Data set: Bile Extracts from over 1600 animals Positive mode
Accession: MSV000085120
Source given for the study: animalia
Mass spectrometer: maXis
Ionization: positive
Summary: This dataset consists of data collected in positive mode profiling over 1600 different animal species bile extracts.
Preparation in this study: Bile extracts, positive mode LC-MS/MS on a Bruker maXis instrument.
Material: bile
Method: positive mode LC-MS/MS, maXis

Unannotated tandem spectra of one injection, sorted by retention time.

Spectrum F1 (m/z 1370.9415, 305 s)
mz;int [%]
414.295;8
415.306;2
432.309;10
433.309;4
450.320;16
451.321;5
470.287;29
471.292;8
472.302;100
473.305;29
474.310;5
919.602;3
921.620;9
922.619;5

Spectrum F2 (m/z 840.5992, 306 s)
mz;int [%]
158.080;7
321.256;3
337.251;3
339.267;9
340.269;2
355.262;4
412.283;4
414.298;100
415.301;28
416.305;4
430.293;12
431.296;4
432.308;16
433.311;4
448.305;4
450.318;7

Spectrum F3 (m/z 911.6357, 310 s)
mz;int [%]
158.082;6
201.165;4
271.202;9
337.250;13
339.270;8
355.257;7
412.286;11
414.299;100
415.303;23
416.308;5
426.295;5
428.312;9
429.313;3
430.291;14
431.290;4
432.310;28
433.316;6
444.309;26
445.314;6
446.312;5
448.298;7
449.310;3
450.312;6
451.321;4
462.319;58
463.313;29
464.308;7
472.304;3

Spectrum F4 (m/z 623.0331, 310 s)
mz;int [%]
125.986;4
269.938;6
287.943;5
289.935;6
290.925;6
291.939;5
292.920;4
311.943;5
329.951;6
331.952;14
351.957;12
353.954;6
373.956;7
393.970;27
395.965;5
413.973;18
415.971;16
455.988;18
457.981;6
475.994;25
477.907;4
477.989;41
478.983;6
540.007;100
541.002;14
558.018;34
559.010;5
623.034;100

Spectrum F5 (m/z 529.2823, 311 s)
mz;int [%]
121.096;3
133.095;3
145.096;7
147.114;8
148.110;2
159.113;5
161.100;2
161.133;18
162.134;3
171.117;3
173.129;7
175.151;2
199.145;3
213.162;4
215.182;2
227.175;2
253.191;6
255.125;3
255.209;100
256.211;22
257.221;2
271.205;2
273.220;63
274.222;12
289.216;9
413.304;3
488.270;2
529.286;4

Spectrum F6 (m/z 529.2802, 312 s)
mz;int [%]
107.088;3
111.041;3
131.088;2
133.097;4
135.116;2
145.100;8
147.114;12
148.111;2
159.115;9
161.129;16
162.134;2
173.129;8
175.146;4
187.149;3
199.145;3
253.189;3
255.209;100
256.210;22
271.203;3
273.219;56
274.225;9
285.247;2
289.219;3
455.317;5
494.284;3
512.333;3

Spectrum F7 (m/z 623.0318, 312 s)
mz;int [%]
167.999;4
204.973;5
269.937;5
287.937;4
289.947;8
291.938;8
331.951;14
333.949;4
351.960;10
352.946;5
353.955;6
371.965;4
393.965;20
395.966;5
413.975;16
415.968;12
416.955;5
455.985;23
457.976;4
475.923;4
475.995;21
477.988;42
478.986;5
540.006;85
541.004;9
558.014;31
559.014;5
623.032;100

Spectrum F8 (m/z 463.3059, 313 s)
mz;int [%]
145.097;24
147.115;27
158.078;20
159.115;17
161.133;21
169.098;17
173.129;27
199.147;19
201.158;25
209.132;17
211.146;29
213.161;19
215.175;19
227.179;15
229.158;34
241.191;15
253.194;100
254.196;25
271.204;88
272.209;31
319.240;32
337.252;83
338.248;17
339.262;31
355.261;47
412.278;32
428.315;17
430.288;26

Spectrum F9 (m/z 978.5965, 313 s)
mz;int [%]
158.079;6
255.210;5
273.220;11
339.267;5
401.323;5
412.292;5
414.232;5
414.300;48
415.299;12
430.288;9
431.299;7
432.308;28
433.304;5
449.322;8
450.315;9
451.328;5
454.328;9
455.330;5
470.287;7
472.308;20
473.304;10
473.339;9
490.347;5
508.353;5
528.329;47
529.283;22
530.344;100
531.351;34

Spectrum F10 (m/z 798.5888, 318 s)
mz;int [%]
319.241;2
337.251;16
338.256;4
355.261;71
356.265;20
357.267;2
373.271;100
374.275;27
375.276;4
391.282;85
392.285;22
393.289;3
407.241;3
408.310;8
413.265;16

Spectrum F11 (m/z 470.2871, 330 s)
mz;int [%]
119.083;4
133.104;4
147.117;6
149.129;3
158.081;3
159.114;4
169.096;5
173.128;4
175.152;4
184.070;4
187.149;5
189.166;4
197.126;3
201.164;5
211.151;3
215.178;4
227.177;4
255.199;5
321.255;3
339.266;3
346.968;4
377.288;3
413.268;5
414.299;6
453.305;7
454.292;5
455.298;3
470.285;100

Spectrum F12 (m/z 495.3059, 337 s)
mz;int [%]
95.084;5
104.070;4
104.104;19
109.087;3
124.996;3
133.095;5
140.068;4
161.130;6
163.141;4
173.127;4
184.071;100
185.072;6
189.157;4
201.144;3
215.146;3
219.130;3
229.200;4
239.161;3
253.192;4
271.204;4
326.301;5
339.272;4
395.288;3
423.329;4
492.226;4
492.276;9
493.282;4
495.301;55

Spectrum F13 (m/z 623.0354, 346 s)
mz;int [%]
204.975;5
274.931;7
287.946;7
289.946;9
291.941;5
309.954;5
311.946;5
329.958;7
331.956;11
333.952;5
349.960;5
351.958;14
352.940;4
353.951;6
373.964;8
393.971;25
395.966;5
413.979;15
415.972;17
455.988;21
457.991;8
475.994;23
477.984;40
478.991;7
540.005;99
541.004;12
558.018;32
623.032;100

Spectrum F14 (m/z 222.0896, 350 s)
mz;int [%]
104.957;4
105.031;78
106.038;12
120.085;4
142.076;4
149.010;4
150.025;4
177.043;4
178.075;9
179.084;11
184.074;4
204.080;18
209.011;10
222.092;100

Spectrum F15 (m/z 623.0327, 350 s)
mz;int [%]
247.931;4
265.003;4
274.937;5
289.938;6
290.935;5
309.956;4
311.937;4
329.954;4
331.950;9
333.951;5
351.964;6
353.959;5
391.972;4
393.966;25
411.981;4
413.979;15
415.968;13
455.987;16
457.981;7
475.994;19
477.989;37
478.988;4
540.007;97
541.012;11
558.021;32
559.015;4
620.287;4
623.031;100

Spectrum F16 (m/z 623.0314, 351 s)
mz;int [%]
245.936;4
283.014;4
289.938;6
290.926;5
291.933;4
331.952;13
333.946;4
351.959;8
353.957;4
354.944;3
373.966;4
393.964;14
395.967;4
413.975;11
415.973;12
416.954;4
455.985;15
456.993;3
457.978;4
475.997;15
477.991;27
479.004;5
539.901;6
540.007;100
541.011;9
558.016;31
620.289;4
623.034;90

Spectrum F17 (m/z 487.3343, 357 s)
mz;int [%]
95.080;9
135.113;7
145.092;8
146.102;8
147.112;9
149.127;10
159.119;17
171.118;15
173.133;7
175.146;12
177.091;8
177.125;18
177.162;7
187.145;15
188.152;9
199.148;12
201.158;12
203.176;10
207.099;7
215.115;9
218.123;8
255.201;11
283.241;10
351.272;7
395.276;8
413.300;7
484.309;8
487.341;100

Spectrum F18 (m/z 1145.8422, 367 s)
mz;int [%]
104.107;3
184.069;4
335.220;8
336.227;6
341.124;4
341.206;12
342.189;3
397.270;100
398.229;7
398.273;33
399.248;4
415.274;40
416.283;14
417.291;4
427.279;9
438.254;8
438.299;6
439.302;4
470.279;3
502.307;4
544.332;4
545.284;4
545.337;3
739.481;3
771.501;6
771.559;20
772.555;11
773.556;8

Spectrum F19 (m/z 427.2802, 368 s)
mz;int [%]
95.084;3
107.071;4
133.099;4
135.090;5
161.133;11
163.144;4
168.971;4
171.119;3
182.122;3
186.087;3
187.134;5
189.158;3
199.141;6
201.160;4
207.139;5
213.168;4
215.177;6
219.129;4
237.161;5
245.187;3
250.147;3
251.179;3
269.184;6
335.190;5
337.223;6
355.228;4
355.259;7
427.284;100

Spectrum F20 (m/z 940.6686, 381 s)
mz;int [%]
198.050;2
216.062;8
310.311;7
341.303;100
342.307;23
343.308;3
421.270;9
464.313;20
465.316;5
481.325;34
482.323;71
483.328;16
484.327;4
499.337;2

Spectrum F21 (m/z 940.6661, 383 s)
mz;int [%]
104.102;3
155.004;5
198.037;2
216.063;6
267.269;2
310.309;8
341.304;100
342.305;22
343.309;3
421.264;8
422.249;2
464.309;21
465.314;7
479.314;9
480.314;3
481.330;49
482.324;78
483.260;4
483.333;16
484.318;3
485.312;2
487.276;5
488.275;3
499.327;4
522.357;3
546.353;6
547.356;2

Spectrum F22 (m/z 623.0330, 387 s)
mz;int [%]
168.000;4
247.934;4
269.934;5
287.946;6
289.944;8
290.930;5
291.942;4
292.917;7
329.955;6
331.954;8
333.943;8
351.954;10
354.936;4
371.966;4
393.970;27
413.976;15
415.977;16
416.978;4
455.937;4
455.989;17
457.980;11
475.992;21
477.989;38
478.975;7
540.007;100
541.007;14
558.014;34
623.027;87

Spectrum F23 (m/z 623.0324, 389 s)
mz;int [%]
125.988;5
184.073;5
245.938;7
247.934;7
269.935;7
287.948;7
289.941;8
290.933;6
311.945;5
331.952;14
351.956;11
352.945;5
353.949;8
373.967;5
389.328;6
393.971;28
413.978;20
415.968;14
416.957;5
455.990;18
457.983;6
475.991;33
477.989;42
478.981;8
540.006;92
541.007;12
558.019;31
623.033;100

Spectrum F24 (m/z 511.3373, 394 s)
mz;int [%]
104.104;27
105.109;1
109.101;1
124.998;4
135.111;1
139.070;1
145.094;1
167.980;5
181.028;1
184.072;28
185.041;1
185.077;3
320.249;1
339.274;3
340.290;1
341.299;1
449.289;1
467.221;1
467.252;1
508.326;1
509.233;1
509.267;1
509.316;3
511.340;100

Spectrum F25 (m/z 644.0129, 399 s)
mz;int [%]
124.934;3
140.063;2
286.987;82
287.986;5
305.002;4
328.011;3
465.082;3
465.234;100
466.240;25
467.238;5
483.240;3
644.020;2

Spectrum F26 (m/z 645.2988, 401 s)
mz;int [%]
286.917;3
286.988;78
287.981;7
288.001;7
288.994;2
305.003;6
465.092;3
465.233;100
466.239;21
467.253;2
645.294;18

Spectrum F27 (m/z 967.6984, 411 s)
mz;int [%]
268.920;4
317.208;3
349.054;3
491.317;4
492.230;3
492.267;14
493.327;100
494.328;34
495.248;5
495.342;55
496.344;19
497.352;5
499.270;4
499.338;3
503.339;3
509.291;5
511.310;4
511.344;4
513.349;3
536.362;8
722.559;3
833.649;4

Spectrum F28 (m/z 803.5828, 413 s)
mz;int [%]
122.072;3
135.003;7
184.072;60
185.075;5
304.964;3
317.190;3
329.171;5
331.213;8
333.235;100
334.212;9
334.241;14
341.304;3
357.233;9
358.232;6
360.278;6
360.320;4
363.244;5
363.283;6
365.259;9
374.162;4
479.307;4
492.276;3
493.324;44
494.276;5
494.334;17
495.332;11
496.351;4
800.479;3

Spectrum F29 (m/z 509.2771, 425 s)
mz;int [%]
104.066;3
184.075;6
228.144;3
349.217;3
453.211;12
454.206;7
455.224;3
490.398;3
507.319;3
509.275;100

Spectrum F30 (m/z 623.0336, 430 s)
mz;int [%]
125.986;5
247.929;6
248.974;6
269.932;7
274.935;5
289.938;9
331.956;11
333.947;7
349.956;5
351.959;10
352.947;8
353.956;9
393.970;17
395.942;6
395.968;6
413.975;16
415.971;18
416.965;10
455.986;18
457.931;5
457.987;7
475.992;27
477.982;44
478.989;5
540.006;100
541.006;17
558.010;35
623.032;89

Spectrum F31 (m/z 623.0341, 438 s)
mz;int [%]
269.941;5
289.943;7
290.925;6
291.940;9
292.914;5
325.208;6
329.965;6
331.954;16
351.964;6
352.946;5
353.960;5
371.973;5
373.967;8
393.969;28
413.976;17
414.970;5
415.970;18
455.983;19
457.983;7
475.995;28
477.986;43
478.973;7
496.001;5
540.008;100
541.007;14
558.019;40
559.026;5
623.030;100

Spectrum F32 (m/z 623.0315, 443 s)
mz;int [%]
125.994;6
264.269;13
269.937;6
287.944;6
289.935;7
290.925;10
291.941;6
331.947;13
333.949;9
351.956;12
353.951;7
393.970;34
395.964;5
413.978;21
415.975;10
455.984;26
457.973;6
475.991;21
476.994;8
477.986;32
478.967;5
479.001;6
496.007;6
540.004;98
541.015;15
558.017;38
559.017;5
623.027;100

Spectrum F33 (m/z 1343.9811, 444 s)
mz;int [%]
463.316;100
464.320;30
465.324;5
481.328;4
903.649;56
904.652;36
905.655;12
906.660;2

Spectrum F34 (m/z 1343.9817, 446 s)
mz;int [%]
463.316;100
464.319;30
465.324;5
481.327;5
903.648;45
904.651;29
905.654;9

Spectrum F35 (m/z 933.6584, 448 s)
mz;int [%]
463.320;4
464.319;2
491.310;6
493.325;100
494.327;33
495.335;13
496.346;3
497.355;13
534.353;3
535.352;2

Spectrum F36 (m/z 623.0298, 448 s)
mz;int [%]
125.989;7
204.971;6
264.268;7
269.937;7
274.935;5
287.950;6
289.947;6
290.925;6
331.947;12
349.967;5
351.952;8
352.939;5
353.952;9
371.967;5
391.970;5
393.967;32
413.980;19
415.973;12
416.940;5
455.988;19
457.989;8
475.993;24
477.988;44
539.903;11
540.005;100
541.007;10
558.017;32
623.030;88

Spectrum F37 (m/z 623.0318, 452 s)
mz;int [%]
125.990;6
204.973;6
285.955;5
287.934;5
289.946;9
291.938;4
331.957;8
333.949;4
351.949;10
352.946;6
353.949;4
373.972;6
393.969;18
413.975;15
415.963;16
416.958;4
455.988;17
457.983;6
475.991;20
476.982;5
477.990;38
478.996;7
540.003;100
541.020;12
558.013;31
559.023;7
602.015;5
623.034;83

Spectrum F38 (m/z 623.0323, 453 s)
mz;int [%]
125.987;6
247.931;6
248.982;6
269.945;6
287.938;9
289.940;9
290.927;5
329.957;8
331.919;6
331.955;12
333.949;5
351.960;8
391.986;5
393.962;25
413.980;14
415.965;13
455.988;25
457.983;8
475.990;19
477.984;37
478.972;7
494.009;5
539.865;6
540.008;100
541.004;18
558.020;36
559.031;5
623.029;65

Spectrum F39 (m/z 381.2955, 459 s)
mz;int [%]
107.091;5
125.999;5
167.019;5
184.073;100
185.074;13
189.164;7
236.238;7
264.268;30
265.266;6
286.245;5
381.292;27

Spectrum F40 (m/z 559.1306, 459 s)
mz;int [%]
147.074;4
184.073;4
201.111;4
204.063;5
223.064;7
225.048;6
264.229;4
264.283;6
279.281;5
283.040;4
285.033;5
470.270;4
492.281;6
541.478;4
556.471;4
559.128;100

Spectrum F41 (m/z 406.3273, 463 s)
mz;int [%]
107.078;7
134.998;13
184.072;100
185.071;7
262.251;39
263.238;5
360.297;9
360.328;9
406.328;5

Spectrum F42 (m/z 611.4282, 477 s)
mz;int [%]
125.025;5
135.000;6
151.077;5
200.951;22
201.041;6
201.073;11
222.112;3
226.948;4
227.106;4
255.234;5
256.250;4
270.979;7
283.263;10
317.197;4
492.283;4
609.401;31
611.432;100

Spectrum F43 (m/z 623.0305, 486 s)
mz;int [%]
226.974;8
245.932;13
269.944;6
274.939;7
287.919;10
287.946;12
329.241;26
330.252;6
331.959;29
349.964;13
351.959;10
373.945;7
391.958;8
393.966;32
413.983;13
415.920;7
415.969;21
455.988;20
457.977;11
475.998;23
477.980;35
478.977;12
539.998;100
541.012;25
557.955;6
558.011;34
559.006;9
623.033;99

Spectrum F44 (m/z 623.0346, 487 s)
mz;int [%]
267.935;6
269.941;13
285.954;7
289.941;13
290.926;7
329.233;8
329.958;8
331.958;11
332.933;7
333.945;6
349.964;7
351.957;12
353.954;9
393.964;24
395.957;9
411.989;7
413.976;17
415.969;11
455.986;17
457.984;8
475.993;23
477.992;42
478.969;10
540.009;100
541.013;16
558.007;23
559.016;9
623.032;82

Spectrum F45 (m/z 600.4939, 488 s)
mz;int [%]
97.093;3
135.002;5
161.129;3
163.147;3
164.881;3
199.020;4
200.952;11
329.238;6
335.182;3
360.333;3
421.288;3
582.479;5
598.484;8
600.495;100

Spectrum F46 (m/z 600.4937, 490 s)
mz;int [%]
97.065;3
199.022;7
200.948;7
219.185;2
550.442;3
584.443;4
598.486;9
598.565;4
600.493;100

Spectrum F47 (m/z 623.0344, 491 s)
mz;int [%]
125.990;8
220.996;9
245.937;7
269.936;9
274.939;7
287.953;6
288.932;6
289.943;12
331.948;16
333.930;8
351.955;12
352.943;10
353.964;10
371.968;9
391.984;8
393.969;25
395.968;10
413.977;17
415.970;24
416.963;7
455.982;19
457.983;12
476.000;30
477.988;41
540.004;92
541.002;13
558.019;29
623.031;100

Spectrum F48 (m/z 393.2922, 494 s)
mz;int [%]
95.085;8
99.029;7
109.098;6
119.044;6
121.024;7
135.115;8
148.996;14
149.023;100
150.025;10
167.034;10
184.071;76
185.078;8
236.257;5
262.261;6
264.231;10
264.264;14
265.268;7
281.176;8
391.171;5
391.334;8
393.289;25

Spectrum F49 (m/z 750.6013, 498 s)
mz;int [%]
104.105;2
124.995;2
158.963;2
184.072;100
185.077;10
200.947;2
301.137;3
413.262;28
414.273;5
570.526;2

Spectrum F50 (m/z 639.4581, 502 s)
mz;int [%]
127.024;3
135.004;4
153.012;3
244.979;6
283.246;8
283.262;10
302.196;3
306.255;3
340.337;4
357.200;3
359.211;6
473.260;4
639.451;100

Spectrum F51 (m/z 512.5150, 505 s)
mz;int [%]
124.934;5
134.988;5
161.000;5
236.241;5
242.848;5
256.263;11
283.257;13
445.317;4
512.515;100
